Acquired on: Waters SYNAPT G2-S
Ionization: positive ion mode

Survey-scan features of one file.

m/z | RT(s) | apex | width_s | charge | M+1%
339.832 | 839 | 3.8e2 | 55 | - | -
181.987 | 839 | 3.3e2 | 41 | - | -
263.869 | 839 | 2.9e2 | 60 | - | -
199.943 | 839 | 2.7e2 | 24 | - | -
271.910 | 839 | 2.0e2 | 44 | - | -
149.907 | 842 | 1.0e3 | 31 | - | -
101.940 | 842 | 7.9e2 | 62 | - | -
173.931 | 842 | 7.6e2 | 36 | - | -
196.911 | 842 | 7.5e2 | 39 | - | -
276.884 | 842 | 4.8e2 | 41 | - | -
329.844 | 842 | 4.5e2 | 31 | - | -
172.863 | 842 | 2.7e2 | 28 | - | -
213.890 | 842 | 2.5e2 | 67 | - | -
100.932 | 842 | 2.3e2 | 39 | - | -
122.970 | 842 | 2.2e2 | 24 | - | -
130.979 | 842 | 1.9e2 | 52 | - | -
399.797 | 842 | 1.8e2 | 23 | - | -
171.943 | 842 | 1.7e2 | 44 | - | -
311.837 | 847 | 4.5e2 | 32 | - | -
168.917 | 847 | 4.3e2 | 36 | - | -
361.822 | 847 | 3.9e2 | 39 | - | -
267.875 | 847 | 3.5e2 | 36 | - | -
240.392 | 847 | 2.6e2 | 20 | - | -
226.895 | 847 | 2.4e2 | 44 | - | -
274.889 | 847 | 1.7e2 | 47 | - | -
153.911 | 850 | 2.8e2 | 39 | - | -
259.908 | 850 | 1.9e2 | 44 | - | -
334.823 | 850 | 1.4e2 | 36 | - | -
251.908 | 854 | 7.9e2 | 20 | - | -
392.814 | 854 | 5.7e2 | 31 | - | -
216.940 | 854 | 4.2e2 | 39 | - | -
210.930 | 854 | 3.1e2 | 39 | - | -
226.966 | 854 | 2.4e2 | 52 | - | -
412.759 | 854 | 1.9e2 | 36 | - | -
229.154 | 854 | 1.7e2 | 39 | - | -
538.775 | 854 | 1.5e2 | 31 | - | -
244.896 | 854 | 1.2e2 | 28 | - | -
166.934 | 858 | 5.9e2 | 44 | - | -
160.967 | 858 | 1.8e2 | 32 | - | -
195.930 | 858 | 1.7e2 | 32 | - | -
183.932 | 858 | 1.6e2 | 20 | - | -
217.897 | 858 | 1.3e2 | 36 | - | -
482.748 | 858 | 1.3e2 | 36 | - | -
197.901 | 862 | 2.8e2 | 31 | - | -
373.818 | 862 | 2.6e2 | 44 | - | -
234.940 | 862 | 2.6e2 | 59 | - | -
276.887 | 862 | 2.2e2 | 21 | - | -
391.811 | 862 | 2.0e2 | 42 | - | -
235.896 | 862 | 1.9e2 | 40 | - | -
116.929 | 862 | 1.2e2 | 23 | - | -
371.869 | 870 | 2.0e2 | 44 | - | -
252.899 | 875 | 3.7e2 | 47 | - | -
190.954 | 875 | 2.0e2 | 47 | - | -
142.931 | 875 | 1.8e2 | 52 | - | -
257.878 | 878 | 1.8e2 | 32 | - | -
379.822 | 878 | 1.6e2 | 20 | - | -
278.904 | 881 | 1.6e2 | 28 | - | -
